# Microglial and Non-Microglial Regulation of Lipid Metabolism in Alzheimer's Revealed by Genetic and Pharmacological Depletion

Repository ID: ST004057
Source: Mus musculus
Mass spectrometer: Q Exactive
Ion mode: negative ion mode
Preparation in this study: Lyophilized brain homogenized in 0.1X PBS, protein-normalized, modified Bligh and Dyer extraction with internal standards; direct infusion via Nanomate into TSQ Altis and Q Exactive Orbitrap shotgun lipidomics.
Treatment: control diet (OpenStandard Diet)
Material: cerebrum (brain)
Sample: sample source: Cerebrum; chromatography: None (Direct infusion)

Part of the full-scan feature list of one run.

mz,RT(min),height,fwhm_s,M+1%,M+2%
622.955,2.89,7.4e3,7,-,-
773.993,2.90,1.1e4,7,-,-
797.529,2.90,7.6e3,5,-,-
957.921,2.91,1.1e4,11,-,-
884.943,2.91,1.0e4,8,-,-
752.959,2.91,8.3e3,9,-,-
806.544,2.92,1.1e4,20,-,-
725.489,2.93,9.5e3,16,-,-
954.839,2.93,9.4e3,18,-,-
686.855,2.93,7.1e3,5,-,-
727.000,2.94,1.1e4,5,-,-
578.912,2.94,9.2e3,4,-,-
762.346,2.94,7.8e3,15,-,-
767.562,2.95,1.0e4,14,-,-
993.421,2.95,8.4e3,4,-,-
747.978,2.96,9.6e3,9,-,-
551.245,2.96,9.4e3,28,-,-
607.359,2.96,8.5e3,3,-,-
789.524,2.96,8.5e3,6,-,-
847.641,2.97,8.8e3,5,-,-
729.560,2.99,1.0e4,9,-,-
825.576,2.99,1.0e4,5,-,-
683.323,2.99,9.5e3,13,-,-
866.501,2.99,9.4e3,13,-,-
784.484,2.99,9.1e3,5,-,-
864.647,2.99,7.9e3,13,-,-
830.531,2.99,7.8e3,4,-,-
825.451,2.99,7.7e3,5,-,-
674.945,3.00,1.0e4,18,-,-
735.476,3.01,1.1e4,7,98,-
908.941,3.01,1.1e4,7,-,-
778.899,3.01,8.8e3,3,-,-
770.933,3.01,8.2e3,4,-,-
701.528,3.01,7.1e3,6,-,-
782.486,3.02,1.0e4,13,-,-
728.902,3.02,9.3e3,6,-,-
636.954,3.02,8.0e3,11,-,-
686.855,3.02,7.9e3,6,-,-
591.312,3.02,7.5e3,6,-,-
583.288,3.02,7.5e3,14,-,-
628.909,3.03,1.1e4,22,-,-
809.550,3.03,1.1e4,7,-,-
852.953,3.03,9.7e3,3,-,-
602.317,3.03,9.7e3,6,-,-
822.524,3.03,8.7e3,2,-,-
961.936,3.03,8.2e3,5,-,-
940.946,3.03,8.0e3,9,-,-
850.548,3.03,7.9e3,4,-,-
808.507,3.03,7.7e3,6,-,-
769.500,3.03,7.4e3,5,-,-
888.847,3.03,7.0e3,7,-,-
654.961,3.03,1.0e4,8,-,-
883.923,3.03,9.5e3,14,-,-
741.375,3.03,8.7e3,5,-,-
745.555,3.03,8.3e3,4,-,-
724.264,3.03,7.9e3,3,-,-
761.898,3.03,7.4e3,6,-,-
866.544,3.04,9.1e3,19,-,-
773.992,3.06,9.5e3,12,-,-
958.937,3.06,7.8e3,6,-,-
658.937,3.08,9.7e3,4,-,-
784.483,3.08,9.6e3,6,-,-
822.524,3.09,9.9e3,3,-,-
886.921,3.09,8.7e3,8,-,-
630.957,3.09,8.5e3,15,-,-
836.574,3.09,8.4e3,5,-,-
984.937,3.09,7.7e3,3,-,-
843.528,3.09,7.6e3,3,-,-
862.977,3.09,7.5e3,7,-,-
712.986,3.09,7.3e3,4,-,-
984.823,3.09,6.9e3,4,-,-
761.898,3.10,1.1e4,8,-,-
840.952,3.10,8.8e3,4,-,-
729.560,3.10,8.3e3,15,-,-
772.483,3.10,8.2e3,6,-,-
611.093,3.10,8.1e3,8,-,-
800.498,3.10,7.3e3,10,-,-
551.954,3.10,1.0e4,5,-,-
778.898,3.11,8.2e3,5,-,-
785.549,3.11,7.7e3,3,-,-
666.342,3.12,1.1e4,44,-,-
767.562,3.12,1.1e4,10,-,-
850.547,3.12,9.0e3,10,-,-
797.563,3.12,8.8e3,18,-,-
833.927,3.13,9.2e3,13,-,-
846.636,3.13,9.1e3,17,-,-
623.283,3.13,8.9e3,3,-,-
683.323,3.13,8.1e3,13,-,-
635.339,3.13,8.1e3,5,-,-
919.835,3.13,7.5e3,7,-,-
988.926,3.14,8.8e3,12,-,-
659.446,3.15,9.5e3,8,-,-
961.936,3.15,8.3e3,11,-,-
554.968,3.15,7.7e3,11,-,-
760.985,3.16,1.0e4,13,-,-
741.376,3.16,8.4e3,4,-,-
804.934,3.16,7.8e3,10,-,-
607.359,3.16,8.0e3,8,-,-
984.822,3.17,6.4e3,4,-,-
892.423,3.18,1.1e4,16,-,-
850.925,3.18,1.0e4,5,-,-
886.920,3.18,7.9e3,3,-,-
580.279,3.19,1.1e4,11,-,-
908.940,3.19,1.1e4,8,-,-
860.432,3.20,9.2e3,4,-,-
725.993,3.20,7.1e3,5,-,-
586.957,3.20,6.4e3,6,-,-
745.555,3.21,9.6e3,18,-,-
735.476,3.21,8.5e3,5,-,-
645.910,3.21,7.7e3,4,-,-
892.615,3.22,6.1e3,5,-,-
717.524,3.23,8.9e3,4,-,-
933.920,3.23,9.6e3,15,-,-
601.950,3.23,9.0e3,22,-,-
670.941,3.23,6.2e3,3,-,-
840.562,3.25,9.7e3,8,-,-
596.998,3.26,9.6e3,16,-,-
800.929,3.26,9.1e3,4,-,-
977.929,3.26,8.2e3,5,-,-
810.436,3.27,9.2e3,8,-,-
779.576,3.27,8.6e3,19,-,-
890.949,3.27,7.5e3,9,-,-
552.191,3.27,7.4e3,7,-,-
984.936,3.28,1.0e4,17,-,-
750.933,3.28,9.4e3,8,-,-
595.913,3.28,8.9e3,29,-,-
952.926,3.28,8.8e3,7,-,-
988.927,3.28,8.1e3,5,-,-
620.416,3.29,1.0e4,8,-,-
957.920,3.29,1.0e4,13,-,-
725.489,3.29,7.6e3,10,-,-
822.525,3.30,1.0e4,17,-,-
790.955,3.30,9.1e3,10,-,-
808.508,3.30,9.0e3,13,-,-
862.976,3.30,8.3e3,5,-,-
572.959,3.30,7.5e3,5,-,-
933.919,3.30,6.5e3,3,-,-
726.499,3.30,1.0e4,8,76,-
773.992,3.30,8.7e3,10,-,-
883.923,3.31,8.5e3,9,-,-
708.944,3.31,8.2e3,4,-,-
583.288,3.31,6.6e3,6,-,-
943.800,3.31,6.2e3,5,-,-
847.641,3.32,8.9e3,20,-,-
724.264,3.32,7.2e3,12,-,-
575.282,3.32,7.0e3,4,-,-
741.376,3.33,1.0e4,10,-,-
553.184,3.33,9.7e3,7,-,-
840.563,3.33,7.9e3,2,-,-
580.279,3.35,8.8e3,6,-,-
833.927,3.35,8.7e3,4,-,-
607.359,3.35,8.4e3,4,-,-
792.526,3.35,7.4e3,6,-,-
635.338,3.35,7.3e3,8,-,-
879.497,3.36,9.6e3,23,-,-
860.590,3.36,9.0e3,6,-,-
809.513,3.36,8.4e3,5,-,-
806.930,3.36,7.7e3,4,-,-
593.951,3.36,7.6e3,4,-,-
554.968,3.36,7.1e3,7,-,-
922.916,3.36,7.1e3,5,-,-
674.943,3.37,8.7e3,4,-,-
866.544,3.37,7.9e3,8,-,-
772.483,3.37,7.7e3,8,-,-
735.476,3.37,7.5e3,6,-,-
577.439,3.37,6.5e3,5,-,-
893.426,3.37,1.0e4,6,-,-
673.551,3.37,9.7e3,6,-,-
857.928,3.37,9.0e3,10,-,-
702.513,3.37,8.3e3,5,-,-
984.822,3.37,7.5e3,5,-,-
850.548,3.38,9.3e3,13,-,-
747.476,3.38,9.0e3,5,-,-
924.932,3.38,8.7e3,14,-,-
762.345,3.38,7.2e3,4,-,-
772.985,3.39,9.0e3,16,-,-
808.508,3.39,8.5e3,6,-,-
752.959,3.39,8.3e3,7,-,-
630.957,3.39,7.9e3,7,-,-
838.536,3.39,6.6e3,5,-,-
942.419,3.40,1.0e4,15,-,-
784.483,3.40,9.8e3,12,-,-
806.544,3.40,8.9e3,23,-,-
600.944,3.40,8.4e3,5,-,-
552.191,3.40,7.0e3,5,-,-
659.535,3.40,6.8e3,3,-,-
661.544,3.40,6.7e3,7,-,-
916.850,3.41,8.6e3,5,-,-
977.930,3.41,6.0e3,3,-,-
726.499,3.43,1.0e4,25,-,-
660.551,3.43,8.7e3,17,-,-
988.926,3.43,8.2e3,15,-,-
902.836,3.43,7.1e3,3,-,-
827.941,3.44,8.3e3,6,-,-
628.909,3.44,9.2e3,14,-,-
834.582,3.44,8.9e3,11,-,-
778.899,3.44,6.8e3,4,-,-
728.902,3.45,9.2e3,10,-,-
893.930,3.45,9.2e3,4,-,-
969.943,3.45,9.0e3,16,-,-
907.924,3.45,8.8e3,10,-,-
840.951,3.45,7.2e3,5,-,-
625.951,3.45,5.9e3,5,-,-
825.575,3.46,7.8e3,20,-,-
890.949,3.46,7.3e3,7,-,-
725.451,3.47,8.6e3,20,-,-
638.950,3.47,7.3e3,7,-,-
575.281,3.47,6.7e3,4,-,-
635.338,3.47,6.2e3,6,-,-
645.432,3.47,6.0e3,5,-,-
769.500,3.48,1.0e4,36,-,-
727.001,3.48,8.1e3,12,-,-
784.985,3.48,8.0e3,4,-,-
814.557,3.48,7.8e3,7,-,-
735.977,3.48,7.8e3,3,-,-
860.589,3.48,7.5e3,6,-,-
658.443,3.49,9.0e3,21,-,-
724.264,3.49,8.5e3,9,-,-
807.930,3.49,7.6e3,6,-,-
958.937,3.51,7.6e3,5,-,-
942.418,3.51,1.0e4,4,-,-
759.432,3.51,1.0e4,15,-,-
850.926,3.51,1.0e4,15,-,-
674.482,3.51,9.8e3,38,-,-
735.476,3.51,8.8e3,7,-,-
745.555,3.51,8.8e3,12,-,-
659.446,3.51,8.2e3,3,-,-
952.927,3.51,8.2e3,3,-,-
802.557,3.51,7.7e3,5,-,-
906.923,3.51,7.0e3,3,-,-
797.563,3.52,1.1e4,6,-,-
629.488,3.52,8.5e3,7,-,-
760.485,3.55,6.9e3,5,-,-
659.535,3.55,6.8e3,6,-,-
774.960,3.56,8.5e3,7,-,-
725.490,3.57,9.4e3,6,-,-
678.906,3.57,9.0e3,6,-,-
620.416,3.57,8.7e3,6,-,-
866.501,3.57,8.6e3,10,-,-
702.513,3.57,8.5e3,6,-,-
940.947,3.57,7.9e3,10,-,-
866.544,3.58,1.0e4,9,-,-
884.943,3.58,9.5e3,12,-,-
924.933,3.58,6.8e3,7,-,-
578.912,3.58,1.1e4,5,-,-
830.531,3.58,1.0e4,9,-,-
684.941,3.58,9.3e3,3,-,-
919.834,3.58,9.3e3,12,-,-
984.822,3.58,9.3e3,8,-,-
786.563,3.58,9.1e3,15,-,-
741.376,3.58,8.9e3,6,-,-
790.955,3.58,8.6e3,7,-,-
834.582,3.58,8.6e3,14,-,-
857.928,3.58,8.0e3,4,-,-
808.508,3.58,7.9e3,13,-,-
645.910,3.58,7.6e3,3,-,-
762.345,3.58,7.0e3,7,-,-
902.836,3.58,7.0e3,8,-,-
883.924,3.58,6.7e3,7,-,-
822.525,3.59,1.1e4,4,-,-
809.550,3.59,9.9e3,17,-,-
893.930,3.59,9.7e3,6,-,-
940.924,3.59,7.6e3,4,-,-
586.957,3.60,7.8e3,13,-,-
600.943,3.60,7.4e3,6,-,-
635.339,3.60,6.7e3,4,-,-
806.930,3.62,6.8e3,4,-,-
629.488,3.62,6.6e3,3,-,-
846.555,3.63,1.0e4,15,-,-
861.891,3.63,6.5e3,6,-,-
659.446,3.64,8.3e3,8,-,-
551.953,3.64,8.0e3,3,-,-
760.484,3.64,1.0e4,8,74,-
864.647,3.64,8.7e3,8,-,-
654.961,3.64,7.7e3,21,-,-
749.476,3.65,1.1e4,14,-,-
893.930,3.65,8.7e3,18,-,-
833.926,3.65,8.5e3,4,-,-
735.476,3.66,7.3e3,4,-,-
743.940,3.66,6.4e3,4,-,-
822.525,3.67,1.1e4,7,-,-
601.950,3.67,9.5e3,18,-,-
908.939,3.67,9.1e3,15,-,-
773.491,3.67,9.1e3,4,-,-
600.427,3.67,9.0e3,15,-,-
942.419,3.67,8.8e3,13,-,-
814.558,3.67,8.2e3,6,-,-
863.607,3.67,8.0e3,7,-,-
796.511,3.67,7.2e3,7,-,-
802.557,3.67,7.2e3,5,-,-
919.834,3.69,7.4e3,12,-,-
846.636,3.69,6.7e3,9,-,-
824.519,3.70,1.1e4,8,-,-
742.422,3.70,9.9e3,12,-,-
892.423,3.70,9.7e3,15,-,-
670.941,3.70,9.5e3,25,-,-
852.953,3.70,8.8e3,7,-,-
674.943,3.70,8.3e3,24,-,-
933.919,3.70,8.0e3,4,-,-
830.530,3.70,7.1e3,3,-,-
778.899,3.70,7.1e3,4,-,-
580.279,3.71,8.7e3,8,-,-
866.544,3.71,8.7e3,6,-,-
825.575,3.71,7.5e3,9,-,-
653.305,3.71,6.9e3,3,-,-
783.930,3.71,6.4e3,8,-,-
600.943,3.72,9.2e3,3,-,-
630.957,3.72,7.8e3,9,-,-
866.501,3.73,9.3e3,10,-,-
552.191,3.73,7.0e3,3,-,-
832.604,3.73,6.0e3,5,-,-
572.958,3.73,6.0e3,6,-,-
874.928,3.74,8.5e3,17,-,-
940.924,3.74,7.8e3,4,-,-
843.530,3.75,9.0e3,15,-,-
809.550,3.75,8.1e3,6,-,-
817.932,3.76,1.0e4,23,-,-
884.942,3.76,9.9e3,7,-,-
645.910,3.76,8.6e3,11,-,-
817.576,3.76,6.2e3,4,-,-
792.526,3.77,7.4e3,13,-,-
745.555,3.78,8.1e3,6,-,-
883.923,3.78,7.1e3,5,-,-
724.264,3.78,6.6e3,5,-,-
735.977,3.78,6.3e3,7,-,-
602.317,3.78,8.4e3,4,-,-
977.930,3.78,6.8e3,4,-,-
952.927,3.78,6.6e3,3,-,-
628.909,3.79,7.8e3,7,-,-
725.451,3.79,7.7e3,14,-,-
858.942,3.79,7.7e3,4,-,-
902.835,3.79,6.7e3,8,-,-
796.445,3.79,6.1e3,4,-,-
924.920,3.80,8.6e3,17,-,-
729.560,3.80,8.2e3,9,-,-
580.279,3.82,7.8e3,5,-,-
806.528,3.84,1.1e4,16,-,-
907.923,3.84,8.1e3,3,-,-
830.530,3.84,7.0e3,3,-,-
877.936,3.84,6.1e3,5,-,-
554.967,3.85,7.5e3,7,-,-
709.339,3.85,6.8e3,5,-,-
808.506,3.85,6.7e3,8,-,-
879.497,3.85,6.3e3,4,-,-
866.544,3.85,8.9e3,5,-,-
864.646,3.85,7.5e3,5,-,-
701.529,3.85,7.4e3,18,-,-
636.954,3.85,7.3e3,13,-,-
837.619,3.85,6.9e3,4,-,-
850.548,3.85,6.7e3,13,-,-
552.191,3.85,5.9e3,5,-,-
921.926,3.85,5.9e3,5,-,-
570.948,3.85,5.5e3,3,-,-
595.913,3.86,1.0e4,8,-,-
886.920,3.86,1.0e4,15,-,-
869.563,3.86,7.4e3,13,-,-
867.928,3.86,6.2e3,6,-,-
784.484,3.86,6.0e3,5,-,-
819.530,3.87,7.4e3,9,-,-
767.516,3.87,6.2e3,3,-,-
846.637,3.88,7.4e3,7,-,-
762.345,3.88,6.7e3,6,-,-
607.359,3.88,6.4e3,3,-,-
806.544,3.89,9.2e3,12,-,-
884.942,3.90,6.8e3,4,-,-
678.905,3.91,1.1e4,17,-,-
578.912,3.91,8.7e3,5,-,-
674.482,3.91,7.8e3,5,-,-
800.541,3.91,7.6e3,4,-,-
824.519,3.92,8.5e3,3,-,-
786.562,3.92,8.3e3,8,-,-
940.947,3.92,7.5e3,7,-,-
723.495,3.92,7.6e3,10,-,-
752.959,3.98,6.6e3,5,-,-
